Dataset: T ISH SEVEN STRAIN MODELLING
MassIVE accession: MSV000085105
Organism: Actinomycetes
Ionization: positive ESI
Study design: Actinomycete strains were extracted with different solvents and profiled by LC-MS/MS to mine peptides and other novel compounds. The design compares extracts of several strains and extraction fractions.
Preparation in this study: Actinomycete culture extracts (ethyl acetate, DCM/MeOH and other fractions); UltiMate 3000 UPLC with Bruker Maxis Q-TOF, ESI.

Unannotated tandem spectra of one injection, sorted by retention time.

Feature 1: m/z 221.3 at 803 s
#Peak m/z;Abundance
221.3;999
202.0;566
196.6;317
73.6;140
196.5;109
196.7;104
87.4;59
83.0;57
183.5;38
108.0;28
205.0;26
65.9;22
192.1;22

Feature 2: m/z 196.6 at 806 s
#Peak m/z;Abundance
196.6;999
55.3;492
73.6;460
196.5;311
196.7;294
87.4;218
83.0;157
183.5;138
87.4;103
75.8;83
191.4;81
174.2;76
56.0;65

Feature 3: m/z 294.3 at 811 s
#Peak m/z;Abundance
221.3;999
202.0;576
294.3;436
196.6;322
202.1;152
73.6;140
201.9;137
196.5;102
196.7;101
196.6;86
294.4;68
87.4;62
196.7;56
83.0;52
294.2;41
87.4;36
196.7;34
92.3;30
249.7;29
110.8;28
225.9;28
72.1;28

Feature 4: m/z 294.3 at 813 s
#Peak m/z;Abundance
221.3;999
202.0;574
294.3;325
196.6;323
196.5;112
196.7;100
73.6;100
83.0;69
87.4;59
183.3;34
278.5;27
249.7;27
182.8;26
71.1;23

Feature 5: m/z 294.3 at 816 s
#Peak m/z;Abundance
221.3;999
202.0;570
294.3;479
196.6;297
73.6;171
201.9;154
202.1;151
196.5;103
196.7;99
196.6;99
87.4;67
83.0;50
294.2;44
294.3;44
87.4;42
196.5;39
87.4;35
110.0;27
108.2;26
196.7;24
252.0;24
227.7;24

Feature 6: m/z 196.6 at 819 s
#Peak m/z;Abundance
196.6;999
55.3;547
73.6;437
196.7;354
196.5;344
196.6;236
196.7;203
87.4;197
83.0;191
73.6;160
196.5;118
73.6;107
183.5;106
87.4;103
100.4;100
66.9;90
73.6;87
106.1;86
196.8;86
172.2;85
91.2;84
190.0;79

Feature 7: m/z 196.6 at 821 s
#Peak m/z;Abundance
196.6;999
55.3;527
73.6;468
196.7;327
196.5;299
196.6;266
87.4;214
196.7;166
83.0;144
196.7;125
87.4;102
183.5;94
73.6;93
196.5;90
87.4;89
88.5;85
182.8;84
119.1;78
137.1;77
192.9;74
68.1;73
145.1;72

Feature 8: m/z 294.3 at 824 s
#Peak m/z;Abundance
221.3;999
202.0;554
294.2;438
196.6;307
196.5;116
196.7;111
87.4;80
83.0;57
73.6;33
129.2;27
197.2;27
192.5;26
210.8;24
244.5;24
132.2;24
152.1;22

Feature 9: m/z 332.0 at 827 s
#Peak m/z;Abundance
221.3;999
202.0;582
294.3;500
196.6;320
332.0;200
202.1;163
201.9;159
196.7;101
196.5;93
294.4;88
196.6;77
87.4;72
83.0;65
196.7;61
294.3;53
221.4;37
87.4;36
196.7;34
269.8;33
196.5;32
87.4;32
257.9;30

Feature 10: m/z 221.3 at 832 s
#Peak m/z;Abundance
221.3;999
202.0;563
196.6;318
73.6;164
196.7;122
196.5;108
87.4;68
183.4;31
206.1;25
132.0;25
152.9;23

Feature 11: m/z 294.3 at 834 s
#Peak m/z;Abundance
221.3;999
202.0;545
294.3;472
196.6;305
73.6;154
196.7;104
87.4;69
83.0;58
133.6;29
93.9;27
106.1;26
195.1;25
142.8;25
114.9;23
90.0;22
133.9;22

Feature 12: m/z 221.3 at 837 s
#Peak m/z;Abundance
221.3;999
202.0;577
196.6;323
73.6;118
196.5;102
196.7;97
87.4;58
83.0;46
183.5;35
62.1;31
124.3;29
83.4;28
183.1;25
59.1;23
139.9;23
75.0;22

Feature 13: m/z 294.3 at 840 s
#Peak m/z;Abundance
221.3;999
202.0;569
294.3;472
196.6;330
73.6;149
196.7;100
196.5;98
87.4;67
83.0;62
196.8;31
93.4;27
110.0;27
193.0;26
70.9;26
189.1;26
284.3;25
132.8;25
172.1;23
155.1;23

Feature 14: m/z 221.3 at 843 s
#Peak m/z;Abundance
221.3;999
202.0;562
196.6;323
73.6;109
196.7;102
196.5;101
87.4;72
83.0;42
196.5;37
183.2;27
139.2;24
106.1;22
99.9;22
56.0;22

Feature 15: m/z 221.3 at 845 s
#Peak m/z;Abundance
221.3;999
202.0;559
196.6;318
202.1;150
201.9;135
73.6;108
196.5;102
196.7;94
83.0;65
87.4;64
183.4;32
116.8;27
56.0;25
160.2;25
89.9;22

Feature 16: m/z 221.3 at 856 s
#Peak m/z;Abundance
221.3;999
202.0;565
196.6;328
73.6;113
196.7;100
196.5;95
87.4;59
83.0;56
53.2;39
196.8;32
210.1;30
87.1;28
116.2;24
101.0;24
183.1;22

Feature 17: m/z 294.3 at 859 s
#Peak m/z;Abundance
221.3;999
202.0;599
294.3;487
196.6;323
73.6;167
196.5;111
196.7;98
83.0;74
87.4;68
272.7;26
146.5;26
147.7;25
106.1;25
265.1;25
120.0;21

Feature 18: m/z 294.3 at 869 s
#Peak m/z;Abundance
221.3;999
202.0;576
294.3;481
196.6;325
73.6;164
202.1;161
201.9;159
196.7;110
196.5;107
87.4;65
196.6;60
196.7;58
294.2;53
83.0;50
294.3;43
221.3;39
73.6;38
87.4;38
87.4;37
89.9;34
110.4;33
294.1;30

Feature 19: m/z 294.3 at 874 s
#Peak m/z;Abundance
221.3;999
202.0;578
294.3;432
196.6;332
196.5;100
196.7;100
87.4;67
83.0;57
140.5;30
260.3;29
183.4;29
111.0;28
105.5;28
73.6;28
183.8;21

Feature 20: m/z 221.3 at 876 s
#Peak m/z;Abundance
221.3;999
202.0;581
196.6;318
73.6;157
202.1;151
201.9;146
196.7;100
196.5;97
196.6;82
83.0;66
73.6;64
87.4;62
196.7;52
196.5;41
196.5;35
196.7;34
221.4;32
87.4;32
90.0;30
182.8;27
111.0;27
117.5;27

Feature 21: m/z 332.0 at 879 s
#Peak m/z;Abundance
221.3;999
202.0;575
294.2;487
196.6;330
332.0;167
196.7;105
196.5;81
87.4;71
83.0;52
316.8;27
312.0;27
178.4;27
80.3;27
199.6;25
301.1;23

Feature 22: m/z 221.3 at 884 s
#Peak m/z;Abundance
221.3;999
202.0;547
196.6;314
73.6;154
202.1;148
201.9;137
196.7;109
196.5;102
87.4;72
196.6;70
83.0;58
196.7;51
73.6;41
87.4;39
221.3;36
87.4;29
51.2;28
89.9;27
57.3;26
72.6;26
127.3;25
163.0;24

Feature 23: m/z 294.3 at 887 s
#Peak m/z;Abundance
221.3;999
202.0;561
294.3;389
196.6;316
202.1;168
201.9;165
73.6;106
196.5;100
196.7;99
196.6;92
73.6;80
294.2;73
196.7;70
221.3;56
73.6;54
83.0;48
87.4;47
221.4;42
87.4;33
294.4;33
183.1;33
89.9;31

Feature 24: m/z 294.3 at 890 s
#Peak m/z;Abundance
221.3;999
202.0;563
294.3;469
196.6;331
201.9;160
202.1;151
196.5;106
196.7;101
196.6;82
87.4;74
196.7;72
221.3;55
83.0;54
183.5;34
196.5;33
196.5;31
202.2;29
72.8;28
140.5;27
164.0;27
201.8;26
183.8;25

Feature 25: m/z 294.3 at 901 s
#Peak m/z;Abundance
221.3;999
202.0;561
294.3;447
196.6;325
201.9;154
73.6;122
196.7;105
196.5;92
87.4;61
83.0;56
130.4;29
137.6;28
81.0;27
140.4;24
87.9;24
254.9;23
152.0;23
272.8;22

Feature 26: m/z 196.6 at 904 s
#Peak m/z;Abundance
196.6;999
55.3;489
73.6;400
196.5;296
196.7;284
196.6;267
87.4;220
196.7;205
83.0;186
73.6;163
196.5;108
53.2;105
183.5;104
87.4;102
196.7;93
115.7;86
73.6;81
54.1;75
109.0;74
174.1;66

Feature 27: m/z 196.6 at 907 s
#Peak m/z;Abundance
196.6;999
73.6;566
55.3;516
196.7;309
196.5;307
87.4;210
83.0;177
183.5;113
117.1;92
64.9;85
162.0;84
125.9;77
65.9;75

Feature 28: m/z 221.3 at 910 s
#Peak m/z;Abundance
221.3;999
202.0;542
196.6;309
73.6;133
196.7;100
196.5;84
87.4;74
83.0;52
143.1;27
136.4;26
183.5;26
138.0;25
117.0;24
73.0;23
168.1;23
55.9;22
114.9;22

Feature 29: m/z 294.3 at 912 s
#Peak m/z;Abundance
221.3;999
202.0;573
294.3;463
196.6;312
73.6;161
201.9;151
202.1;143
196.5;115
196.7;113
196.6;77
83.0;64
87.4;61
196.7;52
294.3;44
294.2;40
87.4;39
196.5;39
196.7;37
183.5;33
273.5;33
266.8;31
180.2;26

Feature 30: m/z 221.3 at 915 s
#Peak m/z;Abundance
221.3;999
202.0;562
196.6;318
202.1;170
201.9;161
73.6;149
196.7;111
196.5;104
196.6;95
87.4;59
83.0;50
196.7;43
73.6;41
73.6;36
183.5;33
202.2;33
87.4;32
221.4;31
87.4;31
196.7;29
190.8;28
89.9;27

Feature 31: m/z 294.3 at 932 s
#Peak m/z;Abundance
221.3;999
202.0;565
294.3;471
196.6;325
196.5;99
196.7;97
87.4;77
83.0;62
183.5;30
201.6;27
225.7;26
89.7;25
88.8;25
119.9;25

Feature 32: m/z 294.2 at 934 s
#Peak m/z;Abundance
221.3;999
202.0;574
196.6;327
294.3;319
294.2;266
202.1;148
201.9;146
196.5;104
196.7;101
196.6;97
196.7;93
73.6;89
83.0;71
87.4;64
196.7;64
221.3;42
221.3;38
140.5;31
183.6;29
151.9;29
87.4;28
196.7;28

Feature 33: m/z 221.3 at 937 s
#Peak m/z;Abundance
221.3;999
202.0;558
196.6;324
73.6;149
201.9;145
196.5;99
196.7;81
87.4;54
83.0;47
137.7;29
145.1;29
63.2;27
114.2;25
90.0;22
193.1;21
145.9;20

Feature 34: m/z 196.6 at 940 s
#Peak m/z;Abundance
196.6;999
55.3;511
73.6;422
196.5;369
73.6;303
196.7;256
87.4;235
196.6;225
196.7;183
83.0;169
73.6;135
196.5;130
196.7;127
87.4;126
196.7;113
183.1;107
117.3;95
113.3;87
86.9;84
77.9;78
159.1;73
111.0;73

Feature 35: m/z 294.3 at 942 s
#Peak m/z;Abundance
221.3;999
202.0;573
294.3;486
196.6;343
201.9;174
73.6;161
202.1;158
196.7;102
294.3;93
196.5;88
87.4;70
73.6;64
196.6;57
83.0;55
196.7;38
196.6;34
87.4;32
140.5;32
87.4;31
130.3;30
275.3;29
147.4;28

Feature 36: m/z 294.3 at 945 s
#Peak m/z;Abundance
221.3;999
202.0;561
294.3;427
196.6;330
201.9;164
202.1;162
73.6;128
294.3;120
196.7;97
196.5;95
87.4;81
196.6;72
196.7;61
83.0;59
73.6;50
87.4;44
221.3;43
196.5;34
103.2;27
96.6;27
194.2;26
101.5;26

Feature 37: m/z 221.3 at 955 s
#Peak m/z;Abundance
221.3;999
202.0;571
196.6;325
73.6;146
196.5;104
196.7;85
87.4;74
83.0;65
183.5;31
125.2;28
89.9;28
162.1;25
50.1;23
53.0;19

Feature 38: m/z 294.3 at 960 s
#Peak m/z;Abundance
221.3;999
202.0;578
294.3;488
196.6;334
73.6;167
201.9;155
202.1;151
196.5;91
196.7;87
87.4;68
83.0;52
183.3;31
243.5;30
138.0;29
283.1;26
121.2;22
189.1;21

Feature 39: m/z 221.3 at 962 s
#Peak m/z;Abundance
221.3;999
202.0;543
196.6;329
196.7;111
196.5;106
73.6;97
87.4;60
83.0;60
87.4;47
92.9;28
166.2;26
60.1;23

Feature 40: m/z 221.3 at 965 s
#Peak m/z;Abundance
221.3;999
202.0;561
196.6;308
73.6;156
196.5;107
196.7;98
87.4;72
83.0;65
182.7;35
183.5;31
178.9;28
51.1;26
196.2;22
54.1;22

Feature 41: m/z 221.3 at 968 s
#Peak m/z;Abundance
221.3;999
202.0;562
196.6;313
73.6;168
201.9;160
202.1;152
196.5;106
196.7;95
196.6;86
87.4;48
83.0;47
87.4;46
196.7;45
73.6;38
196.7;35
196.7;31
183.5;30
183.5;30
221.3;29
202.0;28
61.4;28
140.0;26

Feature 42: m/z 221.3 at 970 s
#Peak m/z;Abundance
221.3;999
202.0;560
196.6;322
73.6;155
201.9;153
202.1;128
196.5;103
196.7;92
196.6;84
196.7;68
87.4;67
83.0;43
87.4;38
179.2;31
196.8;31
117.7;28
73.6;26
71.2;26
140.5;25
94.3;25
62.6;25
130.1;24

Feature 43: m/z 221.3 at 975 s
#Peak m/z;Abundance
221.3;999
202.0;560
196.6;314
73.6;136
196.5;105
196.7;95
87.4;76
83.0;59
87.4;37
183.1;36
89.9;25
152.0;24
134.1;24
102.1;23
122.0;21

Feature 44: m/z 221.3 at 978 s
#Peak m/z;Abundance
221.3;999
202.0;566
196.6;316
73.6;153
202.1;145
201.9;139
196.5;105
196.7;96
196.6;86
196.7;67
83.0;59
87.4;52
73.6;49
87.4;42
183.5;38
73.6;30
183.4;30
183.3;30
79.9;29
158.4;29
104.0;27
94.6;27

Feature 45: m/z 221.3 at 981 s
#Peak m/z;Abundance
221.3;999
202.0;567
196.6;339
73.6;132
196.7;105
196.5;97
87.4;70
83.0;55
183.5;35
75.2;29
85.0;26
191.8;26
124.1;24
188.9;22

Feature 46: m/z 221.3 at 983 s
#Peak m/z;Abundance
221.3;999
202.0;575
196.6;335
73.6;132
196.5;99
196.7;99
87.4;80
83.0;62
183.5;32
66.0;28
133.7;25

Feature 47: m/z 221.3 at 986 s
#Peak m/z;Abundance
221.3;999
202.0;569
196.6;314
73.6;165
201.9;161
202.1;155
196.7;107
196.5;96
87.4;78
196.6;77
196.7;48
196.6;39
83.0;39
202.2;35
87.4;35
183.5;30
196.8;27
94.5;27
71.2;27
110.4;26
138.0;25
196.7;25

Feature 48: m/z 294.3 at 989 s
#Peak m/z;Abundance
221.3;999
202.0;573
294.3;403
196.6;321
73.6;131
196.5;98
196.7;97
87.4;80
183.5;46
83.0;44
89.6;30
196.8;30
150.2;28
80.0;27
102.0;25
142.1;23

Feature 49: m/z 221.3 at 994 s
#Peak m/z;Abundance
221.3;999
202.0;557
196.6;321
202.1;145
201.9;139
73.6;110
196.5;95
196.7;92
73.6;87
196.6;74
87.4;69
196.7;57
83.0;54
196.7;35
221.3;33
201.6;29
89.7;29
173.7;27
57.1;25
88.5;24
63.1;23
100.0;22

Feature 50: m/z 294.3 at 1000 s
#Peak m/z;Abundance
221.3;999
202.0;562
294.3;360
196.6;326
73.6;119
196.5;108
196.7;94
87.4;71
83.0;53
183.3;32
117.2;28
284.4;28
102.9;27
211.9;23
178.0;23
278.3;22

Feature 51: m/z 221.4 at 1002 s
#Peak m/z;Abundance
221.4;999
202.0;559
196.6;312
201.9;164
73.6;162
196.5;96
196.7;93
87.4;80
83.0;40
87.4;38
182.9;30
128.9;29
115.8;24
143.0;23
100.1;22
110.0;22

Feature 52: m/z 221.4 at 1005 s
#Peak m/z;Abundance
221.4;999
202.0;573
196.6;318
73.6;163
202.1;162
201.9;155
196.7;112
196.5;100
196.6;83
87.4;68
83.0;63
196.7;60
87.4;46
87.4;38
196.7;33
196.6;33
166.8;29
196.7;28
160.1;28
108.7;28
196.8;26
167.2;26

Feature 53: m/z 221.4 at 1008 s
#Peak m/z;Abundance
221.3;999
202.0;566
196.6;319
73.6;170
202.1;156
196.7;91
87.4;81
83.0;60
215.6;28
93.3;28
140.2;24
136.9;24
70.1;23
86.9;23

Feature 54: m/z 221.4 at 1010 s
#Peak m/z;Abundance
221.4;999
202.0;558
196.6;325
73.6;148
196.5;99
196.7;89
83.0;71
87.4;64
183.5;37
128.9;28
191.9;28
100.0;25
70.9;23
88.1;23
53.0;19

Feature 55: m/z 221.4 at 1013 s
#Peak m/z;Abundance
221.4;999
202.0;548
196.6;327
202.1;150
201.9;149
73.6;135
196.7;98
196.5;84
196.6;80
87.4;69
83.0;64
73.6;54
196.7;44
87.4;37
196.8;30
196.5;29
147.7;29
62.7;27
188.4;24
61.4;24
144.9;23
121.8;23

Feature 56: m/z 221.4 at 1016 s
#Peak m/z;Abundance
221.4;999
202.0;559
196.6;334
201.9;165
202.1;158
73.6;155
196.7;106
196.5;98
196.6;88
87.4;82
196.7;59
221.3;45
73.6;40
83.0;40
73.6;37
221.4;33
165.0;30
87.4;29
87.4;27
60.6;27
196.7;27
77.9;26

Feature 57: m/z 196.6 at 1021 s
#Peak m/z;Abundance
196.6;999
55.3;465
73.6;385
196.7;312
87.4;203
83.0;164
87.3;95
140.5;92
89.9;80
67.0;76
59.9;72
98.0;67
54.1;66

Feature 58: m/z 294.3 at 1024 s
#Peak m/z;Abundance
221.3;999
202.0;569
294.3;458
196.6;344
202.1;163
201.9;152
196.7;110
196.5;97
294.3;91
196.6;82
294.3;77
87.4;72
83.0;60
196.7;59
87.4;41
87.4;33
183.5;32
160.6;28
80.7;28
120.6;28
121.6;26
265.0;26

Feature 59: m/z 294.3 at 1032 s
#Peak m/z;Abundance
221.3;999
202.0;562
294.3;440
196.6;308
201.9;161
202.1;156
294.3;149
196.7;110
196.5;97
196.6;84
87.4;79
196.7;65
83.0;64
196.7;46
183.5;44
196.5;41
196.6;40
87.4;33
294.4;33
294.2;33
210.3;30
286.7;29

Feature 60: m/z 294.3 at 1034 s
#Peak m/z;Abundance
221.3;999
202.0;550
294.3;376
196.6;322
201.9;160
202.1;136
73.6;120
196.7;97
196.5;84
196.6;77
196.7;68
87.4;57
83.0;53
87.4;44
221.4;43
196.5;43
87.4;40
221.3;33
218.6;31
131.9;31
258.8;28
202.2;28

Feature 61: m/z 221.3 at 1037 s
#Peak m/z;Abundance
221.3;999
202.0;552
196.6;315
73.6;134
196.5;108
196.7;99
83.0;62
87.4;52
183.5;39
62.0;21

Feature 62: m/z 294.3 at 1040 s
#Peak m/z;Abundance
221.3;999
202.0;556
294.3;429
196.6;331
202.1;152
201.9;151
294.3;117
196.5;103
196.7;101
196.6;90
87.4;79
83.0;61
196.7;50
221.3;44
221.4;43
221.3;37
183.5;37
244.5;27
202.2;27
153.7;27
191.3;26
87.4;25

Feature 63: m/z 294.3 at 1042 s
#Peak m/z;Abundance
221.3;999
202.0;574
294.3;491
196.6;333
73.6;167
196.5;114
196.7;98
87.4;73
83.0;57
260.6;27
191.9;27
183.5;26
94.1;24
163.9;23
127.1;22
